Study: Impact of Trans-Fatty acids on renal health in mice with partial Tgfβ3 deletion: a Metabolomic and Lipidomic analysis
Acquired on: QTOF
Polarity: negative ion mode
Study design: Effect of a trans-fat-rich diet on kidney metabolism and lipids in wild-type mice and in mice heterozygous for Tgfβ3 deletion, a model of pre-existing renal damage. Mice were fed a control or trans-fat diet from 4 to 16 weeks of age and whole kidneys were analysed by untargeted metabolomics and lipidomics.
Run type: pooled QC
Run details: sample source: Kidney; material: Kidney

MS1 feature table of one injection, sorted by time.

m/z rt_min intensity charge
257.939 33.64 1.1e3 -
359.974 33.64 1.1e3 -
225.916 33.66 3.6e3 -
329.959 33.66 2.0e3 -
393.172 33.66 1.0e3 -
426.969 33.67 3.7e3 -
226.922 33.67 1.6e3 -
400.974 33.67 1.2e3 -
321.211 33.67 1.1e3 -
434.874 33.67 1.0e3 -
406.862 33.67 9.2e2 -
421.842 33.67 9.0e2 -
720.956 33.69 1.2e3 -
284.987 33.69 1.0e3 -
131.951 33.69 1.0e3 -
337.205 33.71 2.0e3 -
620.961 33.71 1.2e3 -
570.965 33.71 1.0e3 -
366.910 33.71 9.4e2 -
670.959 33.72 1.5e3 -
114.949 33.72 1.4e3 -
218.885 33.72 1.4e3 -
115.991 33.72 1.1e3 -
311.963 33.74 1.4e3 -
770.953 33.74 1.0e3 -
123.005 33.76 2.6e3 -
174.878 33.76 2.2e3 -
239.018 33.76 1.6e3 -
263.866 33.76 1.2e3 -
291.882 33.76 1.1e3 -
238.981 33.76 1.1e3 -
105.014 33.77 3.5e3 -
166.994 33.77 3.3e3 -
221.025 33.77 2.0e3 -
152.994 33.77 1.5e3 -
97.946 33.77 1.0e3 -
207.920 33.77 8.9e2 -
154.990 33.79 2.9e3 -
99.945 33.79 1.3e3 -
258.986 33.79 1.2e3 -
208.916 33.79 9.5e2 -
132.990 33.79 9.3e2 -
262.859 33.81 2.4e3 -
119.009 33.81 2.3e3 -
130.888 33.81 1.7e3 -
150.963 33.81 1.1e3 -
202.929 33.81 9.9e2 -
218.868 33.82 2.7e3 -
121.009 33.82 9.1e2 -
338.875 33.84 3.3e3 -
146.955 33.84 2.8e3 -
129.881 33.84 2.1e3 -
221.966 33.84 1.8e3 -
482.815 33.84 1.1e3 -
366.908 33.84 1.1e3 -
327.967 33.84 1.1e3 -
268.948 33.84 1.1e3 -
140.900 33.84 9.2e2 -
183.009 33.86 2.2e3 -
164.997 33.86 1.3e3 -
264.906 33.86 1.0e3 -
350.860 33.86 9.8e2 -
468.833 33.86 9.7e2 -
225.001 33.87 2.2e3 -
207.975 33.87 1.6e3 -
181.977 33.87 1.3e3 -
61.024 33.87 1.1e3 -
106.993 33.87 9.7e2 -
281.972 33.89 2.6e3 -
57.951 33.89 1.2e3 -
75.004 33.89 9.9e2 -
281.968 33.91 2.3e3 -
332.175 33.91 1.3e3 -
86.954 33.91 1.0e3 -
810.529 33.91 9.7e2 -
295.990 33.92 1.7e3 -
154.991 33.94 2.6e3 -
176.950 33.94 1.7e3 -
310.986 33.94 1.3e3 -
163.986 33.94 1.1e3 -
137.987 33.94 1.1e3 -
173.871 33.96 2.7e3 -
118.942 33.96 1.3e3 -
323.916 33.96 9.4e2 -
282.011 33.97 3.3e3 -
160.990 33.97 2.8e3 -
227.999 33.97 1.7e3 -
209.006 33.97 1.3e3 -
237.977 33.97 1.1e3 -
117.000 33.99 2.5e3 -
177.975 34.01 9.8e2 -
221.969 34.02 1.5e3 -
258.934 34.02 1.1e3 -
158.940 34.02 9.6e2 -
222.973 34.02 9.5e2 -
100.953 34.04 1.1e3 -
310.965 34.06 2.5e3 -
266.968 34.07 1.0e3 -
327.968 34.07 1.0e3 -
204.981 34.09 2.4e3 -
176.979 34.09 1.6e3 -
297.903 34.09 1.4e3 -
132.941 34.09 9.3e2 -
193.030 34.14 2.1e3 -
253.921 34.16 1.6e3 -
221.975 34.16 1.6e3 -
195.026 34.16 1.1e3 -
268.983 34.16 1.1e3 -
444.974 34.16 8.9e2 -
99.945 34.19 1.2e3 -
117.933 34.19 1.1e3 -
386.984 34.21 1.4e3 -
207.975 34.21 1.2e3 -
264.907 34.21 1.0e3 -
382.988 34.22 9.1e2 -
146.955 34.26 2.5e3 -
237.020 34.26 2.0e3 -
267.047 34.26 1.3e3 -
295.993 34.27 2.1e3 -
340.985 34.27 1.6e3 1
264.904 34.29 9.0e2 -
323.908 34.31 9.2e2 -
325.006 34.34 1.1e3 -
221.970 34.36 1.5e3 -
426.891 34.37 1.2e3 -
207.976 34.39 1.4e3 -
256.953 34.41 1.9e3 -
889.939 34.42 1.1e3 -
258.915 34.44 9.0e2 -
297.902 34.46 1.0e3 -
262.912 34.49 1.6e3 -
184.003 34.51 1.8e3 -
248.582 34.51 1.2e3 -
151.890 34.54 1.4e3 -
144.943 34.54 1.1e3 -
132.905 34.54 9.4e2 -
226.922 34.54 8.9e2 -
307.969 34.56 1.0e3 -
181.991 34.57 1.1e3 -
467.918 34.57 9.6e2 -
100.953 34.59 1.1e3 -
365.920 34.61 9.0e2 -
248.081 34.62 3.8e3 -
594.963 34.62 3.1e3 -
146.955 34.69 2.5e3 -
420.849 34.69 1.2e3 -
241.071 34.72 1.1e3 -
248.964 34.74 1.1e3 -
451.969 34.76 1.7e3 -
181.993 34.76 9.6e2 -
432.001 34.77 1.2e3 -
313.940 34.77 9.0e2 -
297.905 34.82 1.0e3 -
207.992 34.84 9.7e2 -
146.956 34.86 2.1e3 -
236.968 34.89 1.1e3 -
369.012 34.89 9.9e2 -
121.009 34.91 8.9e2 -
235.925 34.96 2.4e3 -
154.990 34.96 2.1e3 -
248.967 34.99 1.1e3 -
431.044 34.99 9.6e2 -
420.845 35.02 1.4e3 -
267.047 35.04 9.7e2 -
255.941 35.07 1.2e3 -
236.968 35.07 9.8e2 -
240.061 35.07 9.1e2 -
345.956 35.12 9.1e2 -
695.959 35.14 1.1e3 -
650.966 35.16 9.7e2 -
253.924 35.19 1.2e3 -
99.945 35.24 9.0e2 -
645.963 35.24 8.9e2 -
938.933 35.26 2.9e3 -
248.963 35.27 1.1e3 -
221.970 35.29 1.5e3 -
297.902 35.29 1.1e3 -
450.973 35.34 9.0e2 -
235.925 35.36 2.2e3 -
368.006 35.36 1.0e3 -
327.969 35.39 9.2e2 -
186.934 35.41 1.0e3 -
207.975 35.41 9.4e2 -
357.984 35.42 9.9e2 -
292.987 35.44 1.1e3 -
289.909 35.46 9.4e2 -
371.004 35.52 9.1e2 -
236.952 35.54 2.1e3 -
152.994 35.57 1.1e3 -
100.953 35.57 9.9e2 -
292.983 35.62 1.4e3 -
432.000 35.62 1.1e3 -
209.005 35.62 1.0e3 -
248.965 35.62 9.8e2 -
221.968 35.64 1.3e3 -
248.968 35.66 9.0e2 -
365.920 35.67 9.7e2 -
420.845 35.71 1.5e3 -
420.844 35.87 1.3e3 -
209.929 35.89 1.1e3 -
420.848 35.89 9.2e2 -
235.925 35.92 2.2e3 -
227.912 35.92 1.0e3 -
129.867 35.94 9.1e2 -
152.995 35.96 1.4e3 -
181.977 35.97 9.6e2 -
365.918 36.07 9.5e2 -
295.990 36.12 1.3e3 -
456.009 36.19 9.1e2 -
292.984 36.22 1.2e3 -
310.986 36.24 1.0e3 -
100.953 36.24 9.5e2 -
154.991 36.27 1.9e3 -
420.846 36.31 1.2e3 -
176.950 36.32 1.2e3 -
248.966 36.32 1.0e3 -
221.970 36.34 1.1e3 -
431.976 36.34 9.4e2 -
236.968 36.39 8.9e2 -
181.991 36.41 9.3e2 -
236.952 36.47 1.3e3 -
262.861 36.51 9.5e2 -
253.999 36.54 9.3e2 -
146.956 36.56 1.9e3 -
310.986 36.61 9.3e2 -
331.953 36.62 9.3e2 -
257.005 36.71 9.2e2 -
248.964 36.76 9.7e2 -
292.984 36.79 1.1e3 -
236.950 36.82 1.2e3 -
352.860 36.84 2.3e3 -
239.905 36.86 2.0e3 -
151.890 36.87 1.4e3 -
253.921 36.94 1.9e3 -
221.969 36.97 1.1e3 -
146.956 36.99 1.5e3 -
152.994 37.02 1.1e3 -
258.986 37.04 9.2e2 -
292.983 37.06 1.2e3 -
352.860 37.09 2.2e3 -
266.968 37.09 9.0e2 -
221.975 37.11 9.1e2 -
243.889 37.14 9.4e2 -
150.963 37.16 8.9e2 -
281.968 37.31 1.5e3 -
242.980 37.32 9.3e2 -
176.952 37.37 9.4e2 -
297.902 37.39 1.0e3 -
181.992 37.42 9.3e2 -
327.964 37.46 9.2e2 -
218.983 37.47 1.1e3 -
248.963 37.51 1.0e3 -
221.975 37.52 9.5e2 -
154.990 37.54 1.7e3 -
262.912 37.59 1.1e3 -
152.994 37.59 1.1e3 -
146.956 37.67 1.5e3 -
292.981 37.69 1.1e3 -
236.951 37.71 1.2e3 -
209.929 37.71 9.3e2 -
327.184 37.74 1.1e3 -
176.949 37.77 9.0e2 -
226.966 37.77 9.0e2 -
221.975 37.91 9.0e2 -
352.858 37.92 2.2e3 -
236.951 37.94 1.2e3 -
151.889 37.97 9.3e2 -
164.928 38.02 1.2e3 -
102.933 38.04 1.1e3 -
327.967 38.09 9.0e2 -
176.950 38.24 9.3e2 -
297.902 38.26 9.4e2 -
152.995 38.26 9.3e2 -
255.945 38.26 9.1e2 -
295.995 38.27 1.4e3 -
154.991 38.29 1.8e3 -
164.930 38.29 1.2e3 -
221.975 38.36 1.0e3 -
235.925 38.41 1.8e3 -
138.907 38.41 9.0e2 -
292.982 38.44 1.1e3 -
180.900 38.46 1.2e3 -
136.921 38.67 9.1e2 -
281.966 38.69 1.3e3 -
292.982 38.76 1.0e3 -
242.980 38.77 9.6e2 -
248.964 38.82 1.2e3 -
218.982 38.84 9.3e2 -
262.858 38.86 9.1e2 -
140.960 38.92 9.3e2 -
176.950 38.92 9.1e2 -
154.991 38.99 1.8e3 -
218.886 39.02 9.9e2 -
248.965 39.07 1.1e3 -
117.932 39.14 9.6e2 -
420.845 39.16 1.3e3 -
146.957 39.19 1.5e3 -
235.926 39.24 1.8e3 -
262.858 39.32 1.1e3 -
253.923 39.34 1.3e3 -
151.890 39.46 1.1e3 -
255.943 39.46 1.0e3 -
281.967 39.56 1.4e3 -
164.929 39.56 1.1e3 -
218.983 39.57 9.2e2 -
289.907 39.59 9.6e2 -
248.968 39.62 9.3e2 -
100.953 39.66 1.0e3 -
221.972 39.76 9.8e2 -
327.960 39.79 9.3e2 -
93.035 39.86 2.0e3 -
214.059 39.89 1.1e3 -
